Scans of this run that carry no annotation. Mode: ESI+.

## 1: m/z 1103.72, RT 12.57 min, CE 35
moz:1084.61 i:116, moz:1083.52 i:178, moz:1044.48 i:216, moz:1043.55 i:333, moz:892.41 i:174, moz:666.33 i:419, moz:665.29 i:999, moz:647.30 i:190, moz:486.32 i:97, moz:485.40 i:99

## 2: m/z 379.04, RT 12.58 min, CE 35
moz:311.97 i:289, moz:310.97 i:135, moz:310.00 i:999

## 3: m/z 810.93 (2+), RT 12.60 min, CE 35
moz:1165.56 i:99, moz:1164.59 i:134, moz:788.18 i:163, moz:737.66 i:167, moz:736.69 i:999, moz:722.63 i:166, moz:680.58 i:319, moz:679.81 i:284, moz:666.72 i:117, moz:665.85 i:88

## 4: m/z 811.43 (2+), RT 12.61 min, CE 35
moz:1165.60 i:116, moz:1164.67 i:157, moz:793.67 i:87, moz:788.12 i:138, moz:737.59 i:265, moz:736.67 i:999, moz:722.42 i:100, moz:681.11 i:86, moz:680.15 i:530, moz:666.69 i:104

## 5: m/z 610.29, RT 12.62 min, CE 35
moz:578.31 i:91, moz:577.28 i:205, moz:449.26 i:197, moz:448.26 i:834, moz:436.09 i:121, moz:398.26 i:232, moz:397.22 i:999, moz:368.15 i:117, moz:365.29 i:74, moz:195.19 i:136

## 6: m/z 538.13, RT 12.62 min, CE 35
moz:521.29 i:22, moz:520.16 i:100, moz:410.14 i:72, moz:409.07 i:580, moz:335.13 i:129, moz:334.07 i:999, moz:317.11 i:68, moz:307.15 i:22, moz:306.06 i:129, moz:231.14 i:70

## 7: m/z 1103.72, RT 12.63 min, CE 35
moz:1084.69 i:98, moz:1083.74 i:195, moz:1044.46 i:161, moz:1043.37 i:287, moz:892.28 i:180, moz:666.34 i:366, moz:665.34 i:999, moz:647.34 i:165, moz:486.37 i:120, moz:485.36 i:109

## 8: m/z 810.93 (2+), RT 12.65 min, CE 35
moz:1164.63 i:376, moz:1065.53 i:192, moz:788.12 i:431, moz:737.58 i:445, moz:736.96 i:809, moz:736.34 i:999, moz:722.64 i:312, moz:680.52 i:658, moz:679.80 i:681, moz:666.14 i:367

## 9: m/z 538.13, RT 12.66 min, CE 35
moz:521.22 i:26, moz:520.14 i:94, moz:410.20 i:61, moz:409.10 i:532, moz:335.21 i:134, moz:334.10 i:999, moz:317.13 i:53, moz:306.10 i:152, moz:231.16 i:97

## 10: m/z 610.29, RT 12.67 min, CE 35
moz:578.38 i:89, moz:577.34 i:207, moz:449.29 i:231, moz:448.30 i:857, moz:436.17 i:137, moz:398.31 i:209, moz:397.22 i:999, moz:368.24 i:100, moz:365.20 i:115, moz:195.15 i:148

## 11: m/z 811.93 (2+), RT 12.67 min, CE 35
moz:1221.69 i:123, moz:1165.58 i:178, moz:1164.62 i:276, moz:788.07 i:247, moz:737.09 i:999, moz:736.38 i:895, moz:723.13 i:146, moz:680.56 i:519, moz:679.85 i:361, moz:666.14 i:257

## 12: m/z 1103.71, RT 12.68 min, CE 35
moz:1084.69 i:157, moz:1083.64 i:265, moz:1044.55 i:240, moz:1043.61 i:276, moz:892.52 i:238, moz:666.39 i:378, moz:665.34 i:999, moz:647.34 i:230, moz:486.40 i:128, moz:485.37 i:140

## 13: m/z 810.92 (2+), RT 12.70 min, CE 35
moz:1221.67 i:109, moz:1165.60 i:112, moz:1164.56 i:171, moz:788.14 i:155, moz:737.71 i:135, moz:736.64 i:999, moz:722.64 i:117, moz:680.57 i:345, moz:679.87 i:352, moz:666.08 i:145

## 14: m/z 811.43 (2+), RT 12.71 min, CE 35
moz:1221.61 i:100, moz:1165.61 i:139, moz:1164.59 i:188, moz:788.22 i:189, moz:737.49 i:204, moz:736.67 i:999, moz:723.15 i:113, moz:722.48 i:118, moz:681.12 i:134, moz:680.13 i:670

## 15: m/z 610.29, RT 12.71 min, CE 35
moz:577.33 i:239, moz:449.23 i:217, moz:448.26 i:910, moz:436.42 i:82, moz:398.28 i:190, moz:397.19 i:999, moz:368.24 i:106, moz:365.33 i:129, moz:236.30 i:71, moz:195.11 i:147

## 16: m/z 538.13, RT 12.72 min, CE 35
moz:520.16 i:153, moz:474.66 i:42, moz:432.15 i:36, moz:410.08 i:113, moz:409.01 i:621, moz:335.10 i:159, moz:334.12 i:999, moz:317.21 i:82, moz:307.26 i:61, moz:306.24 i:137

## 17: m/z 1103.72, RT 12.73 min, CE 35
moz:1084.58 i:114, moz:1083.63 i:222, moz:1044.47 i:229, moz:1043.46 i:241, moz:892.42 i:216, moz:666.38 i:367, moz:665.32 i:999, moz:647.35 i:176, moz:607.22 i:122, moz:485.39 i:174

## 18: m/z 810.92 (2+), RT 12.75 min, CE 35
moz:1165.61 i:163, moz:1164.59 i:200, moz:1065.52 i:107, moz:788.16 i:184, moz:737.63 i:273, moz:736.64 i:999, moz:722.65 i:111, moz:681.03 i:109, moz:680.04 i:609, moz:666.13 i:215

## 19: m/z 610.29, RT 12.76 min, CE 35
moz:577.43 i:295, moz:449.30 i:272, moz:448.26 i:899, moz:436.32 i:146, moz:398.33 i:211, moz:397.27 i:999, moz:368.37 i:89, moz:365.32 i:121, moz:236.25 i:81, moz:195.19 i:146

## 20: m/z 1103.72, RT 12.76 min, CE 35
moz:1084.55 i:117, moz:1083.66 i:225, moz:1044.55 i:180, moz:1043.53 i:298, moz:892.39 i:107, moz:667.36 i:119, moz:666.33 i:432, moz:665.28 i:999, moz:647.48 i:232, moz:485.40 i:164

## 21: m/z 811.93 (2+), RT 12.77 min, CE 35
moz:1221.60 i:75, moz:1165.59 i:108, moz:1164.55 i:154, moz:788.14 i:121, moz:737.54 i:209, moz:736.67 i:999, moz:722.70 i:138, moz:680.58 i:318, moz:679.90 i:281, moz:666.15 i:134

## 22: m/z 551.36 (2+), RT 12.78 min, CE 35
moz:989.38 i:109, moz:988.45 i:133, moz:874.67 i:105, moz:859.59 i:121, moz:780.50 i:126, moz:779.32 i:321, moz:778.37 i:999, moz:438.37 i:101, moz:325.35 i:125, moz:324.22 i:625

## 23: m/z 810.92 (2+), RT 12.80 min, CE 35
moz:1165.59 i:101, moz:1164.64 i:153, moz:1065.57 i:94, moz:788.13 i:136, moz:737.52 i:220, moz:736.62 i:999, moz:722.71 i:153, moz:681.12 i:115, moz:680.10 i:642, moz:666.12 i:173

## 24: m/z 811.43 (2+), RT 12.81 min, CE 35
moz:1165.62 i:109, moz:1164.60 i:208, moz:1065.46 i:85, moz:788.15 i:224, moz:737.57 i:209, moz:736.66 i:999, moz:722.72 i:120, moz:680.60 i:367, moz:679.84 i:346, moz:666.03 i:168

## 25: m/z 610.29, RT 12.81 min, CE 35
moz:578.35 i:75, moz:577.30 i:229, moz:449.37 i:222, moz:448.29 i:999, moz:436.20 i:153, moz:398.28 i:283, moz:397.26 i:987, moz:368.31 i:105, moz:365.23 i:136, moz:195.08 i:156

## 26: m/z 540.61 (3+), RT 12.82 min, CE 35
moz:738.07 i:48, moz:737.38 i:164, moz:736.61 i:999, moz:679.97 i:56, moz:583.14 i:35, moz:526.12 i:43, moz:509.74 i:58, moz:498.01 i:53, moz:491.39 i:111, moz:453.94 i:27

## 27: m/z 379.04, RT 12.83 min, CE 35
moz:312.08 i:290, moz:311.04 i:128, moz:310.03 i:999

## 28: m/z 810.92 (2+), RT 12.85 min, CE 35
moz:1165.59 i:218, moz:1164.56 i:319, moz:788.21 i:210, moz:737.17 i:846, moz:736.45 i:999, moz:723.20 i:189, moz:722.45 i:191, moz:680.55 i:554, moz:679.85 i:543, moz:666.58 i:182

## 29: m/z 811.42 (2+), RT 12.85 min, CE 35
moz:1165.56 i:108, moz:1164.58 i:190, moz:1065.57 i:77, moz:788.14 i:190, moz:737.63 i:188, moz:736.62 i:999, moz:722.50 i:95, moz:681.01 i:134, moz:680.15 i:504, moz:666.60 i:88

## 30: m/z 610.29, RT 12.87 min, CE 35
moz:578.42 i:80, moz:577.33 i:230, moz:449.36 i:200, moz:448.27 i:882, moz:436.25 i:142, moz:398.33 i:249, moz:397.28 i:999, moz:368.19 i:126, moz:365.34 i:112, moz:195.11 i:156

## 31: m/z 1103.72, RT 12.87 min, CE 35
moz:1084.70 i:92, moz:1083.98 i:125, moz:1044.56 i:164, moz:1043.45 i:346, moz:892.40 i:109, moz:666.45 i:260, moz:665.33 i:999, moz:647.34 i:186, moz:486.39 i:95, moz:485.37 i:144

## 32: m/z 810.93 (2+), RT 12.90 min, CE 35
moz:1221.67 i:79, moz:1165.57 i:101, moz:1164.62 i:165, moz:788.17 i:174, moz:737.68 i:182, moz:736.68 i:999, moz:722.64 i:126, moz:681.01 i:122, moz:680.05 i:574, moz:666.09 i:133

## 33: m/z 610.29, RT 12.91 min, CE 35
moz:578.35 i:92, moz:577.31 i:251, moz:449.32 i:258, moz:448.25 i:896, moz:436.21 i:114, moz:398.33 i:242, moz:397.24 i:999, moz:368.22 i:98, moz:365.15 i:120, moz:195.14 i:163

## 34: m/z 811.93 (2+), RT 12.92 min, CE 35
moz:1165.56 i:104, moz:1164.59 i:163, moz:1065.57 i:79, moz:788.26 i:144, moz:737.58 i:218, moz:736.65 i:999, moz:722.73 i:126, moz:680.56 i:279, moz:679.81 i:274, moz:666.27 i:120

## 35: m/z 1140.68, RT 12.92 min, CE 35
moz:1123.66 i:93, moz:1122.70 i:226, moz:1121.70 i:497, moz:1112.11 i:32, moz:1084.80 i:41, moz:1083.73 i:294, moz:1082.68 i:651, moz:1081.64 i:999, moz:1053.89 i:34, moz:1010.72 i:52

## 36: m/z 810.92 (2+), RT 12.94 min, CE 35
moz:1165.58 i:125, moz:1164.56 i:198, moz:1065.51 i:125, moz:788.59 i:123, moz:737.50 i:196, moz:736.63 i:999, moz:722.63 i:170, moz:681.11 i:174, moz:680.07 i:635, moz:666.18 i:232

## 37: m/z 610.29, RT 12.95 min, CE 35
moz:578.44 i:81, moz:577.37 i:245, moz:449.30 i:232, moz:448.25 i:913, moz:436.21 i:145, moz:398.37 i:283, moz:397.32 i:999, moz:368.28 i:102, moz:365.41 i:93, moz:195.19 i:137

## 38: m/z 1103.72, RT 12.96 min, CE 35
moz:1084.61 i:118, moz:1083.60 i:234, moz:1044.49 i:178, moz:1043.54 i:273, moz:892.45 i:139, moz:666.37 i:243, moz:665.39 i:999, moz:647.34 i:124, moz:486.38 i:152, moz:485.40 i:163

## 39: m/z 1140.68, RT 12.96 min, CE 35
moz:1123.78 i:77, moz:1122.74 i:267, moz:1121.74 i:412, moz:1085.01 i:41, moz:1084.36 i:48, moz:1083.66 i:254, moz:1082.64 i:480, moz:1081.64 i:999, moz:1011.71 i:36, moz:1010.70 i:56

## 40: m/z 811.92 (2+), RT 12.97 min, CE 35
moz:1221.68 i:129, moz:1165.59 i:167, moz:1164.63 i:283, moz:788.19 i:263, moz:737.07 i:999, moz:736.39 i:906, moz:722.69 i:276, moz:681.07 i:201, moz:680.13 i:879, moz:666.11 i:198

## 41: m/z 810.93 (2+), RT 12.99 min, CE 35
moz:1221.68 i:108, moz:1165.72 i:155, moz:1164.58 i:180, moz:1065.57 i:108, moz:788.13 i:143, moz:737.59 i:205, moz:736.65 i:999, moz:722.69 i:176, moz:680.10 i:637, moz:666.17 i:164

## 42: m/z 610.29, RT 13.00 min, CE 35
moz:577.34 i:216, moz:449.28 i:222, moz:448.27 i:999, moz:436.22 i:135, moz:398.26 i:249, moz:397.31 i:949, moz:368.15 i:112, moz:365.37 i:116, moz:236.28 i:90, moz:195.05 i:144

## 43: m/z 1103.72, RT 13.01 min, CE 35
moz:1084.64 i:121, moz:1083.61 i:225, moz:1044.58 i:215, moz:1043.39 i:291, moz:892.48 i:160, moz:666.35 i:299, moz:665.31 i:999, moz:647.42 i:188, moz:486.36 i:111, moz:485.35 i:93

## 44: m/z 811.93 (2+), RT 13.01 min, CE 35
moz:1221.64 i:99, moz:1165.62 i:128, moz:1164.63 i:168, moz:788.24 i:193, moz:738.06 i:119, moz:737.46 i:199, moz:736.64 i:999, moz:722.66 i:99, moz:680.12 i:540, moz:665.86 i:101

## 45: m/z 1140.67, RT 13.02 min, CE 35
moz:1123.83 i:124, moz:1122.65 i:264, moz:1121.63 i:396, moz:1111.59 i:34, moz:1084.61 i:50, moz:1083.65 i:167, moz:1082.72 i:567, moz:1081.72 i:999, moz:1010.62 i:66, moz:914.74 i:36

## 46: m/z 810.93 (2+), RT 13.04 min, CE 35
moz:1165.65 i:120, moz:1164.64 i:184, moz:788.59 i:108, moz:787.87 i:93, moz:737.54 i:188, moz:736.66 i:999, moz:722.63 i:108, moz:681.15 i:94, moz:680.13 i:544, moz:666.13 i:186

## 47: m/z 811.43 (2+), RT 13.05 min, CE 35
moz:1165.60 i:126, moz:1164.62 i:219, moz:1065.69 i:100, moz:788.29 i:243, moz:737.60 i:221, moz:736.61 i:999, moz:722.66 i:160, moz:680.52 i:339, moz:679.91 i:388, moz:666.15 i:199

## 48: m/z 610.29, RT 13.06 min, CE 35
moz:577.35 i:243, moz:449.24 i:220, moz:448.30 i:999, moz:436.19 i:112, moz:398.34 i:263, moz:397.30 i:957, moz:368.25 i:111, moz:365.16 i:122, moz:236.32 i:101, moz:195.10 i:146

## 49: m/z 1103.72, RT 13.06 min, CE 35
moz:1084.64 i:160, moz:1083.60 i:165, moz:1044.46 i:180, moz:1043.44 i:286, moz:892.54 i:198, moz:666.35 i:355, moz:665.31 i:999, moz:647.36 i:254, moz:607.41 i:128, moz:485.39 i:147

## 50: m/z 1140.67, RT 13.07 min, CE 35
moz:1123.87 i:92, moz:1122.70 i:227, moz:1121.61 i:314, moz:1084.67 i:27, moz:1083.70 i:218, moz:1082.66 i:509, moz:1081.65 i:999, moz:1053.68 i:34, moz:1011.48 i:38, moz:1010.57 i:68

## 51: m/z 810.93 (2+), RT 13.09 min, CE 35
moz:1221.53 i:86, moz:1165.61 i:84, moz:1164.65 i:190, moz:1065.47 i:99, moz:788.09 i:138, moz:737.47 i:176, moz:736.66 i:999, moz:722.67 i:202, moz:680.13 i:580, moz:665.91 i:101

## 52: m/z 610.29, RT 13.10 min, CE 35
moz:578.33 i:91, moz:577.31 i:223, moz:449.30 i:218, moz:448.29 i:999, moz:436.12 i:160, moz:398.26 i:220, moz:397.20 i:971, moz:368.24 i:79, moz:236.16 i:102, moz:195.17 i:162

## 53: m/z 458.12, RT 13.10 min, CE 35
moz:441.24 i:239, moz:440.13 i:999, moz:431.25 i:60, moz:430.26 i:184, moz:413.22 i:174, moz:412.17 i:719, moz:284.14 i:46

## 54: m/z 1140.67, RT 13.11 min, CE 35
moz:1123.74 i:94, moz:1122.73 i:240, moz:1121.71 i:307, moz:1084.66 i:39, moz:1083.62 i:163, moz:1082.72 i:548, moz:1081.66 i:999, moz:1055.83 i:31, moz:1053.56 i:54, moz:1010.58 i:66

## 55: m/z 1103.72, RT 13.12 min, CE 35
moz:1084.70 i:155, moz:1083.62 i:193, moz:1045.50 i:101, moz:1044.50 i:208, moz:1043.42 i:385, moz:666.39 i:352, moz:665.35 i:999, moz:647.33 i:186, moz:607.40 i:112, moz:485.43 i:113

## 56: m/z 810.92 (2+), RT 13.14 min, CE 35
moz:1221.66 i:83, moz:1165.59 i:140, moz:1164.57 i:208, moz:1065.61 i:96, moz:788.14 i:159, moz:737.56 i:208, moz:736.62 i:999, moz:681.08 i:82, moz:680.13 i:594, moz:666.16 i:156

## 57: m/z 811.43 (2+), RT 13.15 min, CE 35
moz:1165.57 i:93, moz:1164.52 i:156, moz:788.15 i:178, moz:737.62 i:239, moz:736.64 i:999, moz:722.46 i:107, moz:681.13 i:110, moz:680.15 i:558, moz:666.60 i:115, moz:665.84 i:110

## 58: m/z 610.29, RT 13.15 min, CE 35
moz:577.33 i:210, moz:449.24 i:225, moz:448.28 i:955, moz:436.19 i:136, moz:398.33 i:266, moz:397.26 i:999, moz:368.30 i:116, moz:365.27 i:113, moz:236.24 i:96, moz:195.07 i:148

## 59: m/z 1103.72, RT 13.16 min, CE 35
moz:1084.75 i:124, moz:1083.67 i:264, moz:1044.50 i:173, moz:1043.54 i:311, moz:892.57 i:201, moz:666.34 i:449, moz:665.30 i:999, moz:648.43 i:106, moz:647.34 i:158, moz:485.31 i:142

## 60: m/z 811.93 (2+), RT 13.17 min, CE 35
moz:1221.60 i:71, moz:1165.52 i:123, moz:1164.59 i:148, moz:788.12 i:183, moz:737.63 i:246, moz:736.65 i:999, moz:722.66 i:135, moz:681.18 i:115, moz:680.12 i:567, moz:666.07 i:160

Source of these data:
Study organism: Solanum melongena
Acquired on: LTQ-FT (Thermo Fisher Scientific)
This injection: organism: Solanum melongena; tissue: fruit; cultivar: Senryounigou
Data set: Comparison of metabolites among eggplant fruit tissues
